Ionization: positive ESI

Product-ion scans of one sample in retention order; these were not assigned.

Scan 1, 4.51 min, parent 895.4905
m/z;RelativeIntensity
124.9957;3
141.0910;2
147.0935;3
187.1334;4
215.1288;4
216.1291;3
239.1479;4
303.0738;3
303.1571;3
348.2163;3
357.2068;2
359.2234;3
417.0313;2
435.2793;3
452.1610;2
465.1673;3
465.2910;3
493.2303;4
507.2422;2
507.2810;3
535.3187;3
597.1964;2
602.3399;3
610.3161;3
623.2401;3
652.3540;3
737.3682;2
845.4808;3
879.4815;4
891.4951;2
891.5355;5
892.5267;8
893.3289;3
893.4390;3
893.5002;8
895.4877;100

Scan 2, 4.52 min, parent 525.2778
m/z;RelativeIntensity
85.0671;9
89.0613;9
107.0836;13
121.0976;11
125.0932;11
133.0848;21
135.1147;10
145.0594;10
147.1198;13
149.1008;9
151.1112;13
181.1204;13
183.1001;12
185.1149;11
189.1112;10
195.1262;14
201.1273;16
209.1164;12
215.1281;54
216.1289;14
221.1436;10
263.1211;10
264.1476;12
265.1421;15
273.1509;10
286.2345;11
303.1786;16
335.2224;13
349.2299;11
360.1363;9
420.2409;12
513.2828;10
522.2707;44
522.7688;49
523.2915;45
525.2754;100

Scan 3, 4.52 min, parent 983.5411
m/z;RelativeIntensity
118.9963;2
123.0354;2
190.9651;2
215.1286;8
229.1413;2
259.1653;3
277.0914;3
284.1508;2
303.1772;4
304.1782;2
327.6656;3
328.1742;3
349.1032;2
445.0883;2
447.2925;2
449.1354;3
485.4536;2
583.2783;2
591.2656;3
684.3915;2
700.7909;2
713.3920;2
758.3211;2
764.4931;2
795.4581;3
805.2471;2
845.2536;2
944.4755;2
970.4568;2
979.5158;4
979.5776;5
979.6452;2
980.4397;2
981.5551;7
981.7750;2
983.5424;100

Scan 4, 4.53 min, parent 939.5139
m/z;RelativeIntensity
107.0853;3
199.1258;3
216.1265;5
225.1647;3
255.1212;3
293.1630;4
351.1704;4
357.1304;3
396.2049;3
402.1660;4
435.2595;4
444.2199;3
449.7554;4
459.2347;3
466.3252;3
477.2481;4
489.2519;3
507.2167;3
523.3007;3
527.3334;3
546.2576;3
579.3494;3
586.3475;3
588.3221;3
591.3507;3
657.2941;3
671.3168;3
714.3661;4
788.3250;3
922.4211;3
935.5041;4
936.5290;6
936.6099;3
936.9424;3
937.5221;10
939.5146;100

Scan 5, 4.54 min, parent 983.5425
m/z;RelativeIntensity
203.1451;2
215.1283;13
216.1291;3
229.0739;3
247.1244;2
251.0766;2
323.1616;2
347.1013;2
401.1439;2
447.2223;2
475.2538;2
477.2045;2
500.3404;2
502.2943;3
520.2780;2
535.3169;2
547.3434;2
567.3248;3
635.2686;2
681.6885;4
769.6574;2
786.3055;5
795.4537;2
797.4751;3
892.9428;2
929.4881;2
966.6030;3
977.4197;2
979.5226;4
979.5673;5
979.6072;6
980.5346;4
980.5799;6
981.5251;4
981.5869;5
983.5438;100

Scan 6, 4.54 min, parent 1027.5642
m/z;RelativeIntensity
196.0342;1
201.1148;1
203.1163;2
215.1291;5
217.1341;3
242.0664;2
259.1500;2
289.1854;2
294.0783;1
347.2066;1
391.2178;1
405.1805;2
418.1772;1
442.2057;1
529.3471;2
576.2316;1
584.2141;2
586.2007;2
595.3235;3
618.3613;2
622.2970;2
623.3222;2
623.3619;2
644.0096;1
663.3524;2
665.6627;2
839.4270;2
842.4777;1
958.7287;2
1023.5479;2
1023.6114;4
1024.5497;2
1024.6234;2
1025.5406;3
1025.5966;3
1027.5667;100

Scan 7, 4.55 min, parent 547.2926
m/z;RelativeIntensity
81.0736;3
89.0593;6
121.0777;5
125.0932;3
127.0741;6
133.0850;4
155.1002;4
155.1418;3
177.1030;4
187.1140;4
189.1138;5
199.1300;6
200.1401;3
215.1276;35
216.1302;4
241.1434;3
251.1222;3
259.1518;9
293.1745;3
319.1416;4
331.1718;6
347.2052;3
349.2003;3
391.2249;4
510.3018;3
527.2786;4
527.8021;5
543.7982;3
544.2866;10
544.7781;5
545.2827;12
545.3422;21
545.7884;7
547.2885;100

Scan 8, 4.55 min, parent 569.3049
m/z;RelativeIntensity
87.0443;7
89.0587;12
97.1021;5
125.0984;7
173.1295;6
175.1033;5
177.0537;7
184.0739;5
189.1125;7
199.1302;9
209.1495;5
215.1281;40
216.1306;8
227.1266;5
259.1537;8
277.0890;6
283.1848;5
338.2368;5
372.1475;5
395.2890;6
415.2258;6
419.2236;6
463.2382;5
464.2667;6
524.2639;5
549.8193;7
553.3090;7
553.3585;6
566.2985;26
566.3737;8
566.8129;15
567.2620;9
567.3074;15
567.3627;7
567.8022;7
569.3046;100

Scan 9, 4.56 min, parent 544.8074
m/z;RelativeIntensity
117.0863;13
118.0982;15
125.0902;15
133.0864;28
137.0634;24
143.1092;12
157.1222;12
170.1132;13
182.0723;14
189.1094;23
199.1332;19
215.0942;12
215.1279;100
216.1304;19
233.0659;13
237.1520;14
245.1384;16
259.1530;13
281.1799;13
285.1726;12
315.1816;12
321.1414;13
337.2312;19
367.2083;12
367.9339;12
369.0811;14
391.2369;13
393.2807;13
442.2503;12
447.2757;12
483.2195;13
496.2877;12
534.8337;13
535.2816;18
542.2942;25
543.2636;15

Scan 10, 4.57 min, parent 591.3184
m/z;RelativeIntensity
89.0626;5
125.0923;6
163.1134;3
167.0684;4
167.1032;4
174.1306;5
189.1162;5
191.1075;4
199.1240;4
215.1271;29
216.1305;6
221.1352;4
233.0743;4
243.1568;4
245.1406;4
301.1595;4
303.1879;5
305.1678;4
317.1234;4
335.1630;4
347.2074;5
363.2122;5
365.1761;4
397.2299;4
440.2546;5
486.3097;4
553.3080;4
571.3188;4
574.2822;4
587.9718;4
588.2723;4
588.3179;22
588.8167;13
589.3055;21
589.3565;12
591.3184;100

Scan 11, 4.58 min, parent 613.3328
m/z;RelativeIntensity
85.0657;5
90.0637;6
133.0850;11
151.1062;5
159.1169;4
170.0714;4
171.1021;4
177.1097;5
189.1106;5
215.1281;22
221.1386;5
251.1589;4
269.1420;4
293.1702;4
295.1472;5
303.1783;4
305.1526;5
320.2296;4
348.2169;4
366.6682;4
402.2265;4
490.2758;5
518.2986;4
519.2735;4
584.8368;4
592.3607;4
593.3314;9
593.8381;7
595.3464;5
602.3250;6
609.8670;6
610.3255;7
610.8427;15
611.3353;34
611.8251;5
613.3294;100

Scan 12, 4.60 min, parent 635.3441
m/z;RelativeIntensity
89.0629;5
123.0815;6
125.0940;7
161.1030;4
163.0259;5
163.1104;4
177.1181;7
189.0352;4
189.1144;6
197.1196;6
211.0698;4
213.1140;6
215.1288;29
216.1290;8
251.1248;4
259.1525;12
277.1002;6
279.1505;5
292.1043;4
307.1552;4
339.6933;4
361.1961;4
419.2398;6
530.8016;4
563.3270;4
606.3432;5
615.3446;8
617.3441;7
631.8708;4
632.1906;4
632.3384;19
632.8599;15
633.2865;6
633.3611;22
633.8431;10
635.3466;100

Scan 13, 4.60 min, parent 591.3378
m/z;RelativeIntensity
89.0583;26
121.0742;11
125.0949;15
133.0837;10
177.1110;17
179.1191;10
189.1107;21
209.0810;9
211.1359;10
215.1269;100
216.1310;20
261.1126;10
264.1267;9
303.1812;12
335.1688;9
361.2137;9
391.2299;15
431.2097;10
433.1604;9
436.2332;9
474.7759;11
497.7809;10
505.2651;12
538.2881;9
547.3223;11
553.3246;9
562.3096;13
562.8184;12
571.3248;27
578.3260;10
580.8290;9
588.3085;38
588.8059;27
589.2950;25
589.3423;39
589.8141;11

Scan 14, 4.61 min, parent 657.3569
m/z;RelativeIntensity
89.0606;7
125.0912;7
191.1066;6
215.1282;37
216.1309;5
223.1035;5
229.1654;3
235.1042;3
245.0618;3
251.0781;3
267.1560;4
303.1830;4
313.1739;4
323.1691;4
347.2092;5
357.2005;4
415.1705;3
416.2596;3
437.2474;3
468.2671;3
594.3563;3
623.3507;3
637.8655;8
641.3342;4
642.3618;4
646.3692;4
653.8511;3
654.3408;11
654.3900;7
654.8500;13
654.8837;25
655.2783;5
655.3212;9
655.3663;19
655.7022;3
657.3555;100

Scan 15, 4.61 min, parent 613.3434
m/z;RelativeIntensity
81.0713;14
89.0610;10
97.1034;9
121.0748;7
125.0933;12
133.0882;9
143.1078;10
155.1018;7
169.0635;7
171.1006;11
171.1396;12
175.0954;8
187.1155;9
189.1105;19
215.1255;100
216.1316;22
227.1318;10
241.1233;7
241.1491;10
259.1585;9
323.1160;7
334.2084;8
391.2352;7
406.1363;7
411.2401;10
415.2296;9
420.2287;9
428.2360;8
485.2841;11
519.3117;7
592.0438;7
593.3222;9
610.3176;33
610.8184;23
611.3082;28
611.3412;29

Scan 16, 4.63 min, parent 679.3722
m/z;RelativeIntensity
114.0575;4
121.0719;9
133.0863;9
143.1040;8
199.1337;8
201.1291;7
215.1257;47
216.1317;6
247.1641;5
251.0717;6
259.1502;12
277.1012;8
281.2199;5
286.0751;5
303.1812;6
317.6640;4
337.2348;6
347.2070;9
348.2020;5
349.1325;6
369.1836;5
391.2088;6
397.2194;4
517.2620;6
517.7719;4
574.3333;6
593.8337;7
604.8353;5
659.3717;5
668.3721;6
676.3220;9
676.3713;14
676.4429;8
676.8860;22
677.3821;20
679.3698;100

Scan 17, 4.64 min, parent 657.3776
m/z;RelativeIntensity
87.0428;16
89.0606;18
121.1023;21
125.0967;18
138.0979;19
143.0907;16
145.0894;17
153.0913;21
157.0837;20
171.1305;21
177.1123;50
191.1071;19
197.1026;16
215.1277;100
216.1268;39
237.1515;17
262.1052;15
278.1334;15
295.1703;22
303.1766;24
304.1276;16
317.2258;16
335.2160;19
341.0966;16
347.2033;17
402.1839;18
408.2401;16
638.8266;18
639.3187;16
654.2974;15
654.3627;39
654.8344;21
654.8779;45
655.2870;39
655.3371;69
655.3788;40

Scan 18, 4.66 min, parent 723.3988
m/z;RelativeIntensity
89.0608;15
99.0386;9
170.1239;9
177.0918;13
184.0738;10
186.2169;10
199.1302;19
215.0780;9
215.1270;60
216.1242;16
232.1328;8
240.1608;12
259.0624;13
259.1533;8
281.1563;10
303.1826;12
309.1799;9
317.6787;9
322.2327;10
360.2112;11
360.7129;8
403.2339;13
460.1856;8
481.2482;12
532.0204;10
573.8575;8
625.3844;11
703.4562;12
708.4284;11
720.3448;10
720.4194;15
720.8961;36
720.9437;14
721.4052;31
721.4484;20
723.3969;100

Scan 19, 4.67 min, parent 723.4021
m/z;RelativeIntensity
89.0571;23
107.0844;12
111.0793;23
133.1009;30
144.0748;13
161.0947;14
184.0713;20
189.0893;18
189.1082;19
199.1310;18
215.1273;100
216.1330;30
227.1299;13
261.1611;18
301.1004;13
303.1033;14
303.1802;18
312.1566;16
335.2535;14
336.2187;13
384.9688;13
407.1897;13
409.2491;18
483.2721;15
563.2867;13
655.3524;13
695.3344;13
698.9981;14
703.3770;14
713.0043;13
719.9152;17
720.4028;28
720.4750;18
720.9026;35
721.4150;71
723.4087;74

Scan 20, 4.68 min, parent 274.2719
m/z;RelativeIntensity
93.0548;3
97.0695;3
106.0866;4
107.0833;4
125.0919;3
129.0567;5
130.9995;3
132.0846;2
137.0593;3
137.0903;3
149.0579;3
153.0942;3
159.1163;3
163.0906;4
167.1344;4
199.0252;4
203.0312;4
203.0611;5
204.0988;5
209.0695;3
212.2080;3
212.2332;4
213.0976;3
216.0644;3
249.0863;4
251.0607;3
256.2600;9
256.2933;4
257.1575;3
257.2563;5
274.2749;100

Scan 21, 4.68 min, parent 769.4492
m/z;RelativeIntensity
89.0596;10
110.1075;10
112.9907;8
169.0559;6
201.1138;10
215.1269;32
216.1291;7
216.1532;6
259.1550;10
287.1464;8
299.1408;8
304.1654;9
304.2360;6
315.1971;9
335.2174;7
347.2049;6
365.1139;7
384.1161;7
391.2148;7
433.2562;7
643.8859;7
665.3792;7
691.4177;7
709.9664;7
721.4050;7
724.9219;10
732.4056;8
750.4718;9
755.4535;8
765.4368;7
766.4447;14
767.3397;8
767.4287;55
767.7571;7
767.9142;57
769.4542;100

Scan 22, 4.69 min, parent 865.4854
m/z;RelativeIntensity
117.0305;9
220.8084;14
236.0704;8
237.1621;12
259.1522;10
263.0582;14
267.1208;10
270.1594;15
310.1614;8
315.1025;8
321.1811;9
340.1586;9
365.2265;9
366.2020;9
467.2568;15
481.8918;9
487.9446;12
504.6944;9
509.3303;10
512.1154;12
551.2895;9
590.2410;19
630.6748;9
657.3870;9
675.3698;10
699.3687;10
812.9120;13
820.4160;10
861.4488;14
861.4950;23
862.4333;10
862.5399;9
863.3776;11
863.4868;19
863.9677;16
865.4756;100

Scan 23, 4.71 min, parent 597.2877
m/z;RelativeIntensity
105.0601;4
109.0639;7
121.1004;5
133.1021;5
177.1058;9
183.0467;5
183.1025;5
197.1259;5
199.1325;11
201.1491;6
215.1274;13
215.1760;5
251.1682;5
253.1399;5
270.1681;5
279.1432;6
301.2168;5
379.1969;6
380.2255;5
399.6797;6
409.2294;6
423.2018;12
428.2085;5
429.2506;6
431.1886;5
435.1216;5
437.2570;5
484.1787;5
533.2976;6
581.3447;5
588.3605;5
594.3067;13
594.3732;6
594.8307;5
595.3150;26
597.2905;100

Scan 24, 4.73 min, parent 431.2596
m/z;RelativeIntensity
99.0419;6
110.1057;5
133.0998;3
136.0536;3
163.1488;3
164.0491;3
164.0806;3
171.1364;6
172.1337;4
183.1051;3
193.1165;3
194.0920;4
199.0943;3
199.1471;3
227.1653;3
243.1620;4
263.0598;3
300.0652;4
342.0775;3
345.1573;3
370.7383;4
372.1924;3
373.0551;3
383.3163;3
385.0927;3
397.0276;3
398.2512;3
403.0790;3
412.2036;3
413.2512;4
418.1137;4
425.2382;3
428.7325;3
429.2253;6
429.2856;16
431.2607;100

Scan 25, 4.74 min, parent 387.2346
m/z;RelativeIntensity
93.0708;6
94.0757;4
102.0928;4
109.0579;3
116.0720;3
125.0939;7
127.1075;4
129.0695;6
147.1024;6
159.1117;7
188.1176;5
189.1075;3
197.1271;3
201.1603;4
204.9547;4
241.1813;5
251.1917;4
256.2791;5
261.1515;6
271.2070;6
275.1173;4
292.1441;4
334.2740;4
335.2498;4
340.1368;6
345.2029;4
359.2255;4
361.1495;4
368.3070;4
369.2517;4
370.2472;3
371.2103;5
385.2466;8
385.2849;5
385.3407;3
387.2362;100

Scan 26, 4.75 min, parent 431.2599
m/z;RelativeIntensity
89.0617;2
123.1158;1
133.0638;15
156.0793;1
178.1281;1
216.1252;2
217.1164;3
234.0458;2
247.1258;3
259.1664;1
259.2028;2
269.1378;2
287.1550;2
291.1613;2
297.1023;2
297.1341;3
298.1338;2
301.1041;2
329.1831;2
333.1569;2
333.2004;1
334.1623;2
351.1944;2
366.2994;1
378.2714;1
383.1860;2
395.2738;1
405.2140;1
411.2793;2
412.7187;2
415.2338;2
415.7334;2
427.9243;2
429.1910;2
429.2847;8
431.2619;100

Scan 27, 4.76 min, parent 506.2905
m/z;RelativeIntensity
89.0626;9
127.0757;11
133.1038;17
135.0793;8
153.0900;10
167.1065;11
171.1077;16
171.1390;38
189.1160;15
199.1037;8
207.0516;11
216.1641;9
223.1520;11
224.0660;8
257.2553;9
282.2016;10
356.8730;8
375.1737;9
375.2553;16
412.2207;11
431.7177;13
446.2914;9
455.1974;10
455.2460;14
461.2101;9
464.2381;11
488.2525;8
492.2496;9
503.2964;89
503.7774;14
503.9773;11
504.2702;10
504.2968;14
504.3383;13
504.7891;9
506.2855;100

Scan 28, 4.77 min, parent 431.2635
m/z;RelativeIntensity
83.0467;5
99.0812;3
105.0680;5
111.0449;4
113.0519;3
115.0540;5
129.0535;3
133.0638;51
153.0930;4
160.0594;3
161.1473;4
179.1061;4
201.1431;3
215.0284;5
227.1831;4
237.1505;3
255.0869;3
263.1866;4
269.1557;3
271.1443;3
279.1263;4
294.2179;6
297.1346;22
300.2914;3
301.1819;5
308.0370;3
323.1504;4
334.1652;4
346.1363;3
380.1266;4
402.6642;3
414.2972;3
429.2238;5
429.2740;8
429.3324;5
431.2599;100

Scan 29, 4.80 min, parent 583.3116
m/z;RelativeIntensity
89.0613;4
109.1041;2
125.0986;3
133.0827;3
143.1083;3
149.1318;3
169.1248;2
179.1093;4
189.1114;2
215.1271;9
218.1334;2
227.1276;3
228.1544;2
229.1387;2
255.1451;2
259.1223;2
263.0930;2
271.1545;2
295.1626;2
299.0920;2
339.2807;2
357.2293;2
395.2028;7
396.2103;2
399.2133;2
415.2245;2
424.1991;2
481.2781;3
549.3310;2
565.2967;2
580.3071;3
580.3519;7
580.8024;4
581.3192;11
581.3753;2
583.3129;100

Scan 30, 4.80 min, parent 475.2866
m/z;RelativeIntensity
93.0723;7
121.0503;4
133.0819;6
135.1158;4
147.1102;4
171.1248;5
175.1413;4
181.1221;4
186.1333;7
199.1304;7
210.1785;4
215.1305;7
217.0798;4
218.1196;5
219.1858;4
221.1611;4
249.1172;4
251.1503;5
266.1131;4
277.1760;4
288.1661;6
291.1635;4
317.1463;5
330.6536;4
331.1749;5
375.1945;5
385.1899;5
392.2561;4
405.1205;5
456.2740;4
458.7970;5
459.3024;4
472.2971;5
473.2515;13
473.3055;31
475.2880;100

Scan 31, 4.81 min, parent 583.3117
m/z;RelativeIntensity
89.0583;2
109.1049;2
133.0873;4
139.0728;2
171.1019;3
171.1389;3
199.1280;4
200.1346;2
213.1565;2
227.1278;5
242.2241;2
245.1345;2
305.1696;2
321.2569;2
324.1231;2
344.3122;2
348.2180;2
361.1338;2
361.2059;2
374.2350;2
395.1976;6
396.2098;2
397.1836;2
409.1707;3
409.2209;3
415.2420;2
424.2061;3
437.2264;2
525.3169;2
527.3110;3
551.7842;2
563.3209;4
580.3112;13
580.8085;3
581.3349;15
583.3124;100

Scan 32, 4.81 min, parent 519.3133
m/z;RelativeIntensity
101.0698;4
123.0826;3
125.0955;3
143.1046;3
152.0776;3
193.0838;3
201.1132;3
223.1102;3
227.1275;4
229.1256;3
237.1280;3
237.1490;3
239.1614;3
249.1652;4
263.1117;4
270.1476;4
274.1106;3
279.2293;4
317.1258;4
324.0832;3
329.1295;3
333.1917;3
367.2114;3
403.2483;3
429.2096;5
459.2210;3
461.2983;5
465.2692;3
469.2518;3
470.4161;3
498.8370;3
516.2700;4
517.2834;24
517.3266;38
517.7867;4
519.3166;100

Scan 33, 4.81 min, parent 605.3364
m/z;RelativeIntensity
79.0533;7
89.0621;7
125.0993;7
160.1188;7
165.0872;8
171.1403;18
172.1428;9
189.1084;7
195.1009;9
196.1038;7
199.1306;22
214.0561;7
215.1282;18
227.0727;9
287.1893;7
298.1339;7
321.2379;7
333.2302;7
349.2004;9
405.2301;7
415.2399;8
417.9171;7
447.2690;7
527.3074;9
556.3813;7
571.8065;7
577.3284;8
585.3424;15
589.2606;9
602.3046;13
602.3575;18
602.4135;10
602.8380;16
603.2606;7
603.3783;48
605.3322;100

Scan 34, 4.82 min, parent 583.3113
m/z;RelativeIntensity
89.0547;5
93.0689;5
109.1039;5
133.0875;5
155.1046;4
171.0994;4
171.1374;19
172.1467;4
181.0905;3
199.1332;8
207.0657;4
215.1264;13
227.1257;6
230.1664;4
245.0788;4
262.1743;3
265.1730;5
291.2002;4
317.1956;3
318.1836;3
335.2216;3
363.2138;6
373.1796;3
395.1999;5
424.2015;3
482.2665;3
509.2128;4
521.3073;4
562.3452;3
567.3518;3
580.3176;14
580.8080;11
580.9651;4
581.3259;12
581.3643;10
583.3157;100

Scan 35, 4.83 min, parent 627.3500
m/z;RelativeIntensity
97.0642;8
109.0990;13
133.0866;19
139.1108;15
143.1046;13
171.1374;13
185.1191;12
196.0654;8
199.1327;26
201.0755;9
211.1329;11
215.1287;31
216.1331;14
225.9347;11
228.1712;9
250.2998;8
260.1310;8
269.1691;9
309.2064;14
321.2496;12
338.6562;8
385.1925;8
396.2392;10
478.0063;9
514.7303;11
521.3068;11
542.0226;9
592.3530;12
607.3343;21
624.0352;100
624.3300;17
624.8390;21
625.0208;18
625.3376;56
625.6808;9
627.3479;92

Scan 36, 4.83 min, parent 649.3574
m/z;RelativeIntensity
89.0591;21
117.0715;13
119.0801;11
123.1204;10
133.0996;11
163.1085;10
173.0931;13
177.1121;29
193.1540;11
199.1286;14
215.1286;41
237.1275;14
245.1466;21
284.1857;9
285.1235;9
324.1654;10
336.2186;9
345.1818;10
351.2134;12
387.2380;11
436.2231;10
470.2447;11
473.2164;9
484.5786;9
510.8112;10
592.3720;11
615.3007;12
615.3655;9
624.8320;9
629.3420;11
645.3450;10
646.3589;48
646.8793;26
647.3542;45
647.8248;16
649.3574;100

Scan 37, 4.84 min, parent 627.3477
m/z;RelativeIntensity
89.0598;8
109.1054;7
171.0966;5
171.1409;15
172.1434;6
180.0815;6
183.1061;8
189.1116;5
199.1322;22
210.1402;5
215.1237;15
222.1272;6
303.1814;8
323.2592;5
339.1975;5
355.2190;7
367.2040;6
437.2121;6
455.2757;5
560.0234;8
563.3378;5
591.6549;6
593.4100;6
607.2531;7
607.3497;7
607.8454;11
611.3821;5
612.2927;5
623.8175;5
624.0374;33
624.3421;23
624.4269;7
624.8385;11
625.0405;10
625.3405;43
627.3477;100

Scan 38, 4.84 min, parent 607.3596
m/z;RelativeIntensity
97.0988;9
162.0665;6
165.0894;9
189.1094;10
197.0597;6
199.1305;18
200.1403;6
207.1056;10
215.1281;11
263.0807;12
265.1280;6
331.1160;6
335.2110;8
343.1740;7
388.2492;6
421.2566;6
429.3731;7
433.2777;7
493.2398;6
539.5467;7
569.3139;6
573.4205;6
574.3492;8
583.8662;6
587.3555;6
589.2972;8
593.3620;7
598.3413;6
603.8500;10
604.2693;7
604.3890;17
604.4384;7
604.8506;23
605.3304;100
605.8411;52
607.3668;81

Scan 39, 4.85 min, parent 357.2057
m/z;RelativeIntensity
123.0788;6
123.1142;5
161.0966;9
166.0202;6
167.0867;8
187.1054;5
202.1060;4
206.0982;6
218.0789;7
220.1409;6
234.1040;5
246.0742;6
257.0546;5
266.0815;7
267.1062;4
275.1311;7
291.1227;5
301.1206;5
304.9385;8
306.1774;7
311.1889;5
317.0957;7
320.0712;9
321.1681;6
322.1575;5
323.1891;5
324.2943;5
325.1584;5
325.6728;8
337.2185;7
338.1970;5
341.2170;6
355.1789;9
355.2451;8
355.2818;12
357.2027;100

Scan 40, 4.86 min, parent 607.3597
m/z;RelativeIntensity
95.0895;6
133.0845;9
143.1035;6
149.0527;5
151.1017;6
169.1219;6
171.1386;9
189.1134;7
199.1257;12
210.1084;6
215.1287;10
227.1228;12
229.1420;9
251.1636;8
259.1591;6
267.1595;7
273.1831;9
335.2139;8
349.1931;5
415.2289;6
417.2418;9
418.1901;7
433.2495;6
451.1682;5
471.3390;5
487.2579;8
539.2694;8
557.2637;7
576.2722;5
591.8562;7
604.3608;22
604.4626;6
604.8116;9
604.8591;13
605.3350;100
605.8320;58
